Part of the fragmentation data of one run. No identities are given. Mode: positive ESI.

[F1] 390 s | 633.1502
223.0433:2.6  225.0379:1.9  227.0198:1.3
284.9947:2.2  285.9948:1.3  286.9917:1.8
299.0466:2.5  300.0476:1.5  301.0451:2.5
355.0597:2.6  356.0595:2.9  357.0580:4.9
358.0577:1.4  633.1499:100.0

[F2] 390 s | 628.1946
223.0435:52.0  224.0439:12.7  225.0233:39.4
266.9821:13.8  281.0369:15.2  284.9944:49.9
285.9958:11.9  299.0476:57.3  300.0487:16.5
355.0588:100.0  356.0598:39.5  357.0567:19.7
359.0175:27.6  371.0902:13.1

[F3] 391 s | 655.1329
210.9974:54.6  214.9464:12.6  285.0208:27.0
355.0579:11.7  359.0476:11.7  467.0955:100.0
468.0959:47.0  469.0926:24.4  541.1171:67.1
542.1177:27.8  543.1182:19.5  615.1387:16.6
617.1404:12.7  655.1307:13.6

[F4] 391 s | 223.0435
73.0071:5.0  150.9992:6.7  169.0085:12.8
170.9895:4.3  188.9971:4.4  190.9781:75.9
191.9792:6.2  192.9736:6.2  196.9522:6.2
207.0113:65.4  208.0137:3.8  208.9903:100.0
209.9905:17.5  210.9881:12.3

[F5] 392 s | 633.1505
223.0445:3.4  225.0266:2.2  284.9948:3.2
285.9957:2.1  286.9930:2.5  299.0474:3.2
300.0476:2.3  301.0464:3.2  355.0596:3.7
356.0600:3.6  357.0571:6.3  358.0571:1.9
361.0155:2.0  633.1499:100.0

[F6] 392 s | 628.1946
223.0432:51.1  224.0442:12.9  225.0234:33.8
266.9828:15.1  281.0362:16.2  284.9947:48.4
285.9953:12.2  299.0476:56.0  300.0486:14.9
355.0590:100.0  356.0595:41.8  357.0572:22.8
359.0169:25.6  371.0913:14.7

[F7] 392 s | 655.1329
136.9704:16.2  210.9979:57.5  285.0229:25.4
355.0583:11.0  359.0466:11.4  467.0965:100.0
468.0972:42.3  469.0941:29.8  541.1185:80.5
542.1198:46.7  543.1166:29.5  615.1397:23.0
616.1369:13.9  655.1337:18.7

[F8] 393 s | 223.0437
73.0065:4.4  150.9984:6.5  169.0094:12.6
180.9559:4.0  190.9780:70.1  191.9795:6.7
192.9744:6.1  196.9533:7.4  207.0110:64.5
208.0114:6.7  208.9902:100.0  209.9908:13.9
210.9877:10.9  214.9648:5.8

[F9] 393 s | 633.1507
223.0436:4.1  225.0271:3.2  284.9946:3.6
285.9945:2.0  286.9934:3.1  299.0480:3.3
300.0490:2.8  301.0456:3.6  355.0590:4.1
356.0594:4.3  357.0564:8.1  358.0575:2.1
361.0161:2.2  633.1496:100.0

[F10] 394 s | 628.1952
223.0435:58.8  224.0444:14.1  225.0233:37.9
266.9832:13.2  281.0355:17.3  284.9944:52.5
285.9956:14.6  299.0479:56.2  300.0483:16.0
355.0591:100.0  356.0594:42.5  357.0572:23.7
359.0178:31.8  371.0903:13.9

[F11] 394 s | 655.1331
136.9711:14.3  210.9980:65.3  239.0759:11.3
285.0220:25.4  467.0961:100.0  468.0965:43.2
469.0949:24.2  541.1172:75.4  542.1187:48.9
543.1153:29.4  615.1415:22.3  616.1417:16.1
617.1390:10.1  655.1320:15.8

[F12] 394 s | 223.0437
73.0077:4.6  150.9963:5.1  169.0087:9.8
180.9560:4.4  190.9778:60.0  191.9790:10.3
192.9756:5.7  196.9530:3.6  207.0110:59.1
208.0125:5.6  208.9903:100.0  209.9896:10.9
210.9878:9.2  214.9642:4.2

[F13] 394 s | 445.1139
73.0081:44.8  147.0365:42.9  149.0172:100.0
150.0177:23.6  167.0290:72.0  207.0091:23.2
225.0228:92.4  226.0218:25.6  341.0067:39.7
342.9846:40.7  343.9842:25.7  359.0187:98.2
360.0194:49.5  361.0153:37.3

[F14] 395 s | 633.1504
223.0433:4.9  225.0276:3.5  284.9941:4.2
285.9944:2.9  286.9915:4.0  299.0479:4.0
300.0489:3.0  301.0455:4.5  355.0586:4.5
356.0597:4.4  357.0575:8.0  358.0569:2.7
361.0157:2.4  633.1497:100.0

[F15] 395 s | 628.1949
223.0432:56.9  224.0440:13.8  225.0233:39.6
266.9827:16.4  281.0346:16.2  284.9948:55.7
285.9950:12.4  299.0475:65.7  300.0478:17.1
355.0596:100.0  356.0603:41.3  357.0568:22.4
359.0173:28.1  371.0907:15.1

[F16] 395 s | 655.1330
136.9705:16.9  210.9984:57.8  285.0226:24.1
467.0971:100.0  468.0992:41.6  469.0951:29.3
470.0913:11.6  541.1196:67.6  542.1190:41.4
543.1161:25.3  615.1381:21.1  616.1412:15.1
617.1386:12.3  655.1341:20.2

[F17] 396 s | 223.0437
73.0073:10.8  90.9404:5.6  91.0218:9.1
132.9849:7.4  150.9989:7.6  169.0084:8.1
190.9787:68.1  191.9771:5.9  192.9766:7.3
196.9532:12.3  207.0119:62.6  208.9910:100.0
209.9887:13.5  210.9875:11.4

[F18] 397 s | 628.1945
73.0072:26.1  223.0438:74.6  225.0238:49.6
266.9839:23.7  281.0342:26.5  284.9940:57.5
299.0478:81.0  300.0475:25.3  355.0605:100.0
356.0576:48.6  357.0588:20.5  359.0169:34.4
360.0175:18.8  371.0915:23.3

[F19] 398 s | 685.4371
128.9237:1.7  163.9840:5.6  176.0420:1.3
186.9724:1.6  228.9626:1.6  329.2307:1.9
415.0280:1.9  519.2648:3.1  523.4708:4.8
524.4686:2.2  545.4440:2.4  546.4567:1.7
643.4324:1.5  685.4381:100.0

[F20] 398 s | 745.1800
117.0593:1.6  194.9805:6.9  355.0633:1.5
371.0952:1.2  409.2581:1.8  438.2771:1.6
438.7866:1.2  447.2816:1.2  467.3023:1.6
496.3280:1.7  551.4971:1.4  685.4343:1.6
725.4848:2.0  745.1789:100.0

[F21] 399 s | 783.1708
633.1522:2.9  759.8566:2.6  763.8400:2.8
764.1861:4.9  764.5311:7.6  764.8624:6.6
765.1921:3.4  767.7713:6.5  768.0234:4.4
768.2849:3.1  768.5277:3.3  779.5430:4.1
781.1974:2.6  783.1711:100.0

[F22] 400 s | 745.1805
117.0587:0.9  157.0748:1.2  186.0988:0.9
194.9797:7.4  214.9467:1.1  355.0557:2.0
389.2441:1.2  409.2626:1.7  467.3044:1.0
525.3478:1.3  725.2376:1.0  725.4835:2.6
725.7374:1.0  745.1797:100.0

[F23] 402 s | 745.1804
117.0586:1.1  194.9798:4.4  355.0588:1.6
380.2378:1.3  409.2584:1.0  438.2845:1.6
447.2878:1.6  551.5005:1.1  725.2455:1.1
725.8335:0.9  725.9836:1.6  728.9914:1.3
743.2886:1.0  745.1802:100.0

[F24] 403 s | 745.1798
175.1084:1.0  186.0987:1.4  194.9787:5.6
273.1684:0.9  413.2625:1.2  467.3027:1.1
496.3234:1.1  496.8228:1.0  525.3485:0.9
699.9742:0.9  724.9883:1.8  725.2357:1.5
725.4959:1.3  745.1784:100.0

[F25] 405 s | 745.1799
117.0595:1.3  175.1055:1.4  194.9809:5.4
413.2580:2.0  447.2840:1.1  467.3010:1.1
496.3337:1.4  505.3326:1.2  525.3423:1.0
612.4196:1.0  725.2384:1.3  725.4882:1.6
725.7333:1.0  745.1804:100.0

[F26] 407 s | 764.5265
744.8429:50.3  745.1795:51.8  745.5141:32.1
745.8497:15.1  746.1826:4.7  750.5013:4.7
750.7559:5.5  761.5084:10.5  761.7599:13.4
762.0103:15.3  762.2599:9.5  762.5115:4.8
762.7573:3.1  764.5269:100.0

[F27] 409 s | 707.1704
223.0438:1.5  285.9953:0.9  286.9941:0.7
299.0490:1.0  301.0448:0.6  355.0580:1.7
356.0594:1.4  357.0560:2.1  358.0570:0.7
359.0188:0.8  361.0119:1.0  431.0782:0.7
703.5359:0.7  707.1703:100.0

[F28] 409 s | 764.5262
707.1678:15.4  708.1725:9.5  709.1732:5.1
744.8452:44.5  745.1791:45.3  745.5157:27.8
745.8476:13.3  750.7561:5.7  761.5054:8.3
761.7618:10.0  762.0086:13.4  762.2598:8.2
762.5121:5.9  764.5286:100.0

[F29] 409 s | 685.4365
167.0283:4.2  223.0425:11.7  225.0238:4.8
284.9953:9.5  299.0528:4.7  341.0063:5.5
355.0584:18.1  356.0572:8.0  359.0198:14.7
371.0928:3.9  429.0790:3.7  523.4695:4.5
545.4548:3.9  685.4366:100.0

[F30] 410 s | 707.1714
223.0439:2.0  225.0267:1.2  284.9942:1.2
286.9938:1.2  299.0473:1.8  300.0464:1.1
301.0456:1.7  355.0579:2.2  356.0602:2.2
357.0570:3.0  359.0185:1.4  360.0197:1.3
361.0157:1.9  707.1708:100.0

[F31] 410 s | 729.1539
210.9983:13.6  285.0220:54.2  286.0252:9.4
287.0199:8.6  359.0447:10.7  467.0955:100.0
468.0971:42.5  469.0941:30.0  541.1175:80.9
542.1191:43.4  543.1155:31.9  544.1170:9.8
685.4364:38.0  686.4401:20.3

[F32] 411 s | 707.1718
223.0428:1.5  225.0250:0.9  284.9935:1.4
286.9931:1.1  299.0473:2.0  300.0482:1.2
301.0468:1.4  355.0590:2.4  356.0597:2.0
357.0567:3.4  359.0167:1.1  360.0177:1.1
361.0159:1.6  707.1708:100.0

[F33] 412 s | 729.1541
210.9977:11.4  285.0229:51.4  286.0236:11.6
359.0465:10.1  467.0961:100.0  468.0969:44.3
469.0958:25.2  470.0946:8.0  541.1179:72.1
542.1192:39.8  543.1171:27.5  544.1176:9.0
685.4365:19.6  686.4395:13.1

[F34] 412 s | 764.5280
707.1707:100.0  708.1719:68.3  709.1699:45.4
710.1691:14.1  711.1681:4.9  744.8442:39.6
745.1791:42.2  745.5143:24.8  745.8487:8.2
761.5085:7.5  761.7608:8.7  762.0117:5.4
762.2640:6.4  764.5273:95.1

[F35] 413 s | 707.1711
223.0435:2.2  225.0242:1.3  284.9951:1.6
299.0481:2.5  300.0487:1.3  301.0462:1.8
355.0591:3.0  356.0597:2.5  357.0579:4.1
358.0570:1.3  359.0187:1.4  360.0186:1.2
361.0161:1.9  707.1709:100.0

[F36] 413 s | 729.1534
210.9977:12.3  285.0229:52.6  286.0234:11.7
287.0210:6.6  359.0448:12.2  467.0965:100.0
468.0973:44.6  469.0947:29.0  470.0945:8.4
541.1180:76.2  542.1185:40.8  543.1171:29.1
544.1150:8.6  685.4379:11.7

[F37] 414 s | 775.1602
210.9980:12.4  285.0228:62.0  467.0966:93.1
468.0966:40.3  469.0949:27.0  541.1181:68.0
542.1176:35.4  543.1159:28.3  707.1714:100.0
708.1722:68.1  709.1686:53.4  710.1707:23.4
729.1533:18.6  730.1539:17.9

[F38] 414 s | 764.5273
707.1705:95.0  708.1716:62.7  709.1693:52.9
710.1701:13.8  711.1675:5.6  744.8457:38.0
745.1774:40.1  745.5145:23.4  745.8461:10.0
761.5086:6.6  761.7623:5.9  762.0096:6.8
762.2639:5.7  764.5271:100.0

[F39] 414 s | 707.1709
223.0428:2.1  225.0260:1.2  284.9952:1.8
286.9940:1.1  299.0479:2.1  300.0493:1.2
301.0461:1.8  355.0580:3.0  356.0588:2.4
357.0583:3.5  359.0176:1.6  360.0187:1.2
361.0163:2.0  707.1704:100.0

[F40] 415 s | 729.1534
210.9980:12.9  285.0229:58.1  286.0240:13.0
359.0470:11.6  467.0961:100.0  468.0968:46.5
469.0954:26.9  470.0967:9.0  541.1176:83.0
542.1184:43.9  543.1168:29.4  544.1181:10.0
685.4389:15.1  686.4421:9.3

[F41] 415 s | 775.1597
285.0231:54.6  286.0244:12.2  467.0966:90.7
468.0974:38.0  469.0959:26.9  541.1179:62.8
542.1179:36.6  543.1159:25.0  707.1700:100.0
708.1708:69.8  709.1710:52.0  710.1683:21.7
729.1523:17.6  730.1534:16.5

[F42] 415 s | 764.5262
707.1690:70.0  708.1717:48.4  709.1684:33.8
710.1691:12.0  744.8446:32.1  745.1780:35.4
745.5155:19.3  745.8503:11.0  746.1818:4.5
761.5125:5.0  761.7620:5.1  762.0111:5.2
762.5150:4.0  764.5254:100.0

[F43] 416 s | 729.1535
210.9980:13.4  285.0231:51.4  286.0234:11.8
359.0475:10.7  467.0968:100.0  468.0971:47.9
469.0960:36.7  470.0961:9.1  541.1182:86.4
542.1170:45.2  543.1161:30.2  544.1183:8.4
685.4357:40.6  686.4399:18.1

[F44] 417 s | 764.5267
707.1704:12.8  708.1704:10.0  709.1741:6.2
744.8462:29.9  745.1793:28.4  745.5142:20.3
745.8478:8.8  746.1827:4.2  750.7482:5.0
761.5092:6.3  761.7604:6.8  762.0135:6.7
762.2568:5.4  764.5267:100.0

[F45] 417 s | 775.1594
285.0236:53.3  467.0974:80.6  468.0938:30.5
469.0931:28.3  541.1171:54.6  542.1133:30.4
543.1130:27.2  707.1722:100.0  708.1710:85.5
709.1747:68.1  744.8431:63.1  745.1780:89.2
745.5155:61.9  754.5072:25.3

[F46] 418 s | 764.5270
744.8449:28.9  745.1790:27.6  745.5146:17.2
745.8499:8.3  746.1822:4.6  750.5020:4.0
750.7528:4.5  750.9982:3.3  761.5080:3.4
761.7626:6.9  762.0105:6.0  762.2593:5.8
762.5046:3.6  764.5276:100.0

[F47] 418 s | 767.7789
744.8440:21.5  745.1802:28.1  745.5143:19.7
745.8487:9.4  746.1823:4.6  764.1921:65.5
764.5272:100.0  764.8613:80.4  765.0137:4.2
765.1960:35.6  765.2662:5.8  765.5270:17.7
765.8625:6.3  767.7786:35.0

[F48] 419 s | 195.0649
81.0069:4.2  83.0218:4.7  98.0247:4.0
109.0062:6.8  110.0379:17.4  123.0119:15.5
138.0369:100.0  154.0461:3.3  195.0637:27.3

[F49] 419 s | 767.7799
744.8453:19.7  745.1805:22.5  745.5138:15.4
745.8483:8.1  750.7512:4.3  764.1941:60.8
764.5273:100.0  764.8615:66.5  765.1966:34.9
765.2662:5.9  765.5267:20.4  765.7600:3.8
765.8646:6.1  767.7784:31.2

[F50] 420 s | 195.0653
83.0231:4.1  98.0247:3.4  109.0061:3.4
110.0385:25.6  123.0119:9.6  138.0369:100.0
139.0390:4.4  151.0731:5.3  195.0639:18.1

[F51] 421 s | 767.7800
744.8447:19.1  745.1777:21.5  745.5129:15.5
745.8499:6.7  746.1814:3.2  764.1934:64.1
764.5275:100.0  764.8629:76.4  765.0148:4.1
765.1959:38.9  765.2623:8.1  765.5276:21.8
765.8681:5.5  767.7799:31.8

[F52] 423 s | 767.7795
744.8452:16.8  745.1790:15.4  745.5139:13.4
745.8477:6.8  764.1918:70.5  764.5276:100.0
764.8619:80.5  765.0148:4.5  765.1984:42.7
765.2667:6.0  765.5272:18.1  765.7648:4.3
765.8691:5.5  767.7788:37.9

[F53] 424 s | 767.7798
744.8458:15.7  745.1792:14.1  745.5151:11.4
745.8479:4.9  764.1930:68.0  764.5275:100.0
764.8619:77.1  765.0137:4.1  765.1965:39.2
765.2621:7.3  765.5285:17.3  765.7651:4.5
765.8632:5.9  767.7791:34.8

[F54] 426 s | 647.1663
237.0603:9.9  238.0586:5.0  239.0584:6.3
281.0354:2.8  284.9972:3.7  285.9953:3.5
299.0470:3.0  300.0484:4.8  301.0431:4.9
355.0591:6.6  356.0595:3.4  357.0571:8.6
358.0615:3.0  647.1661:100.0

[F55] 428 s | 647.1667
214.9483:5.2  223.0433:4.2  237.0592:9.9
239.0595:7.9  284.9964:5.8  299.0472:3.8
300.0459:4.0  355.0562:6.0  356.0608:7.6
357.0576:11.9  358.0591:5.1  359.0188:4.7
587.5437:4.4  647.1662:100.0

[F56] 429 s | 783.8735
764.1911:20.3  764.5267:23.8  764.8623:12.5
765.1945:6.1  765.5252:4.5  767.5270:8.3
767.7776:13.0  768.0300:10.4  768.2798:6.6
781.1914:100.0  782.0361:12.4  782.1921:85.2
782.2886:15.2  783.8723:19.4

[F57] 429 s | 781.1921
764.1922:6.1  764.5284:6.5  764.8618:3.4
767.5285:4.9  767.7805:5.9  768.0298:3.7
768.2805:3.6  778.5327:3.9  778.7851:4.8
778.8683:6.0  779.0349:4.0  779.2034:7.9
779.5353:7.2  781.1910:100.0

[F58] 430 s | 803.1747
285.0240:18.0  359.0459:55.0  360.0480:14.9
361.0450:8.4  467.0966:72.9  468.0975:31.3
469.0955:22.9  541.1185:100.0  542.1185:51.3
543.1169:35.6  544.1182:12.3  615.1393:7.7
768.0323:8.7  783.8727:7.0

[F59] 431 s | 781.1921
299.0484:2.3  355.0587:3.8  356.0610:2.8
357.0578:3.4  764.1907:4.0  764.5278:3.6
767.5280:2.9  767.7834:2.8  768.0314:3.0
778.7850:2.3  778.8697:2.5  779.2052:3.5
779.5356:3.0  781.1914:100.0

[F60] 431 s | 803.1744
136.9713:5.7  285.0226:16.0  359.0462:55.3
360.0469:15.5  361.0439:8.6  467.0963:76.1
468.0975:33.1  469.0954:21.7  470.0943:6.0
541.1183:100.0  542.1187:52.1  543.1167:32.0
544.1161:11.8  615.1397:7.9

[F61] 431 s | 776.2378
223.0436:30.5  225.0237:13.6  281.0365:18.4
284.9946:26.5  299.0481:42.8  341.0070:13.1
355.0591:100.0  356.0595:35.4  357.0580:23.4
359.0175:39.0  360.0192:13.7  371.0913:25.0
372.0903:13.1  429.0815:18.9

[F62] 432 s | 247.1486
80.9096:3.9  107.0269:12.8  124.0564:100.0
125.0591:9.6  148.0578:24.6  165.0891:3.7

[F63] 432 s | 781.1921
223.0438:2.3  299.0479:2.6  355.0592:4.5
356.0597:3.5  357.0575:4.2  764.1923:3.0
764.5279:2.9  767.7802:2.6  768.0307:2.2
778.7856:1.9  778.8697:2.4  779.2037:2.6
779.5380:3.0  781.1917:100.0

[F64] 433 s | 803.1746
136.9713:5.9  285.0227:17.5  359.0464:52.3
360.0468:15.6  361.0436:8.9  467.0967:74.0
468.0973:32.0  469.0946:21.9  470.0941:6.8
541.1182:100.0  542.1191:51.9  543.1173:38.3
544.1174:11.6  615.1392:6.9

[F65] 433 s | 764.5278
380.2346:1.1  438.2802:1.2  447.2839:1.0
525.3440:1.3  554.3709:1.1  612.4122:1.0
685.4342:1.3  744.8466:2.8  745.1825:3.9
745.5132:2.2  745.8472:1.3  750.7537:1.4
761.5032:1.0  764.5278:100.0

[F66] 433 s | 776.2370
223.0438:29.9  225.0244:13.7  281.0351:16.8
284.9950:28.1  299.0477:47.5  300.0488:14.1
341.0064:13.7  355.0590:100.0  356.0596:35.2
357.0571:23.1  359.0177:38.8  360.0188:13.0
371.0911:23.9  429.0821:19.0

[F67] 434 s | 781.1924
223.0437:2.3  284.9945:2.1  299.0473:3.1
300.0491:2.1  301.0457:1.8  355.0594:5.5
356.0604:3.7  357.0580:4.8  359.0180:2.4
360.0190:1.6  361.0153:2.2  764.5264:1.8
779.2027:1.7  781.1921:100.0

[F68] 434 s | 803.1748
136.9711:6.2  285.0226:15.3  359.0464:54.9
360.0472:14.4  361.0441:9.0  467.0970:74.8
468.0975:32.2  469.0949:22.0  470.0958:5.3
541.1180:100.0  542.1187:51.6  543.1168:36.3
544.1165:10.9  615.1390:7.5

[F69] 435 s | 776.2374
223.0438:31.3  225.0242:14.4  281.0355:16.5
284.9944:28.1  299.0476:45.7  300.0484:13.7
341.0065:14.8  355.0594:100.0  356.0604:36.8
357.0581:23.3  359.0182:40.1  360.0189:12.5
371.0907:21.8  429.0812:19.6

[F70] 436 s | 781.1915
223.0433:2.7  284.9941:2.3  299.0474:3.5
300.0483:2.0  301.0458:2.0  355.0595:4.8
356.0599:4.0  357.0578:4.9  359.0179:1.8
361.0156:2.1  764.1906:2.0  779.2029:1.8
779.5359:2.1  781.1913:100.0

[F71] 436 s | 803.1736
136.9714:6.2  285.0229:15.5  359.0461:52.1
360.0464:15.9  361.0440:9.1  467.0966:73.9
468.0972:32.0  469.0948:21.2  470.0945:5.8
541.1185:100.0  542.1188:51.3  543.1169:34.7
544.1168:11.6  615.1390:7.8

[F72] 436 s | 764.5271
117.0597:0.9  380.2367:1.0  409.2597:0.8
438.2806:1.0  447.2862:0.8  467.3032:1.2
525.3450:1.1  554.3691:1.0  612.4116:1.2
685.4310:1.3  744.8475:1.4  745.1770:1.2
761.5106:0.8  764.5277:100.0

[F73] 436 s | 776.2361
223.0439:30.2  225.0238:13.6  281.0357:14.2
284.9942:27.1  299.0480:43.8  300.0485:14.0
341.0071:11.1  355.0589:100.0  356.0600:34.5
357.0578:20.5  359.0179:38.8  360.0196:10.8
371.0913:24.1  429.0817:19.3

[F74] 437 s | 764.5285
380.2358:1.1  389.2419:1.1  409.2586:1.4
438.2802:2.0  447.2882:1.2  467.3054:1.7
496.3261:1.5  525.3460:1.3  612.4133:1.1
685.4330:1.4  744.8450:1.6  745.1846:1.1
762.2652:1.0  764.5275:100.0

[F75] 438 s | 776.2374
223.0422:29.2  225.0226:17.0  281.0372:16.8
284.9946:24.6  299.0471:63.7  341.0079:16.0
355.0594:100.0  356.0593:35.9  357.0560:27.0
359.0184:44.5  360.0202:16.0  429.0810:18.4
773.8588:22.0  774.1923:18.7

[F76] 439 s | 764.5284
186.0990:1.0  409.2617:0.9  438.2814:1.1
447.2881:0.9  467.3025:1.5  496.3227:1.4
525.3428:1.4  525.8505:1.1  554.3690:1.5
583.3927:1.0  641.4333:0.9  685.4366:1.2
762.5095:1.3  764.5281:100.0

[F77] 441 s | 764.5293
409.2575:1.1  438.2814:1.7  447.2904:1.0
467.3028:1.0  467.8046:1.0  496.3250:1.0
525.3453:1.1  554.3687:1.3  583.3939:1.0
641.4301:1.1  670.9587:0.9  685.4376:1.1
762.0120:0.9  764.5279:100.0

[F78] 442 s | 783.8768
764.1932:57.7  764.5289:66.3  764.8617:39.5
765.1968:18.8  765.5284:10.4  767.5326:19.4
767.7789:35.9  768.0298:30.1  768.2825:19.7
781.1915:27.9  782.0405:39.8  782.1937:24.9
782.2915:67.1  783.8758:100.0

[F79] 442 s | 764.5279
175.1082:1.1  389.2409:1.0  409.2578:1.2
438.2793:1.4  447.2888:1.2  467.3036:1.3
496.3249:1.2  525.3489:1.1  525.8471:1.0
612.4114:1.1  641.4346:1.1  699.4824:1.0
728.4938:1.0  764.5273:100.0

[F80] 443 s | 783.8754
764.1921:69.7  764.5278:68.5  764.8621:42.6
765.1948:17.9  765.5261:13.2  767.5282:22.4
767.7801:43.9  768.0314:36.6  768.2803:23.1
768.5314:12.6  781.1923:14.1  782.0391:35.3
782.2910:53.8  783.8751:100.0

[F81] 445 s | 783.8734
764.1927:69.9  764.5272:67.8  764.8615:42.6
765.1944:23.8  765.5231:15.6  767.5287:22.1
767.7787:37.9  768.0309:40.7  768.2805:22.8
768.5297:14.2  782.0375:33.2  782.1924:11.9
782.2900:49.5  783.8744:100.0

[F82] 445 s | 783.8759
764.1948:66.1  764.5276:71.1  764.8619:43.9
765.1956:18.2  765.5266:15.2  767.5287:23.8
767.7774:45.9  768.0286:34.4  768.2808:26.7
768.5321:11.6  781.1879:11.0  782.0394:29.4
782.2906:61.2  783.8753:100.0

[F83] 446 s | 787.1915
764.1935:49.1  764.5281:63.3  764.8617:40.4
765.1965:23.5  767.5300:18.1  767.7799:33.3
768.0302:26.8  768.2804:18.7  768.5314:10.6
783.5407:59.8  783.8755:100.0  784.2098:65.1
784.5447:31.9  784.8812:12.0

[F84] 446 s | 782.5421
764.1931:77.9  764.5289:100.0  764.8632:52.9
765.1971:23.9  767.5312:37.1  767.7816:57.3
768.0326:54.1  768.2829:23.9  768.5302:18.8
778.7868:17.8  779.0370:22.2  779.1997:18.3
779.5364:27.8  782.5412:54.3

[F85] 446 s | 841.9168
764.1926:18.1  764.5264:20.9  764.8629:13.2
768.0305:10.0  783.5395:39.3  783.8756:34.1
784.2068:24.2  784.5432:13.0  802.0417:12.4
838.0624:11.6  838.3166:18.0  838.5638:23.4
838.8133:12.5  841.9188:100.0

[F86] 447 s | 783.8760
764.1921:60.6  764.5267:61.4  764.8626:37.6
765.1954:20.8  765.5227:15.0  767.5297:26.1
767.7792:41.2  768.0305:37.1  768.2795:22.1
768.5310:11.6  781.1943:7.0  782.0405:36.4
782.2896:54.5  783.8745:100.0

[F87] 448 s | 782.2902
764.1931:96.9  764.5287:100.0  764.8600:53.7
765.1951:30.8  767.5276:47.4  767.7796:66.0
768.0308:75.5  768.2826:40.6  768.5303:23.4
778.7852:32.0  779.0383:40.4  779.2880:25.4
779.5381:29.3  782.2896:79.9

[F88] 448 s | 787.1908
764.1922:50.6  764.5278:58.8  764.8618:43.0
765.1978:21.0  765.5305:12.5  767.5285:20.2
767.7799:31.4  768.0294:33.3  768.2802:17.0
783.5414:75.2  783.8754:100.0  784.2095:78.5
784.5424:39.3  784.8766:16.0

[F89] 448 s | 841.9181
764.1923:18.2  764.5269:20.7  764.8629:14.9
783.1981:9.7  783.5416:39.5  783.8758:38.8
784.2068:25.0  784.5434:10.6  801.5413:10.2
801.7877:13.1  838.3153:22.3  838.5676:25.4
838.8108:18.7  841.9176:100.0

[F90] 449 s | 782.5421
764.1920:82.2  764.5274:100.0  764.8615:50.1
765.1925:16.1  767.5284:45.5  767.7797:60.1
768.0298:56.3  768.2816:37.7  778.7871:19.3
779.0358:22.1  779.2899:23.5  779.5359:29.4
779.7781:16.0  782.5396:64.4

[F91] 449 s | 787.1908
721.1885:9.1  764.1934:43.3  764.5278:52.0
764.8623:32.0  765.1954:20.8  767.5278:20.8
767.7805:31.9  768.0302:23.3  768.2831:20.9
783.5405:79.9  783.8745:100.0  784.2083:75.2
784.5452:38.7  784.8761:14.6

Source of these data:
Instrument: impact HD
Study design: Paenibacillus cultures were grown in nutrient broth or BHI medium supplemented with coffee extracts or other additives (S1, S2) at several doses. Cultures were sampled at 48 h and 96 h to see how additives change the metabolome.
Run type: blank
Data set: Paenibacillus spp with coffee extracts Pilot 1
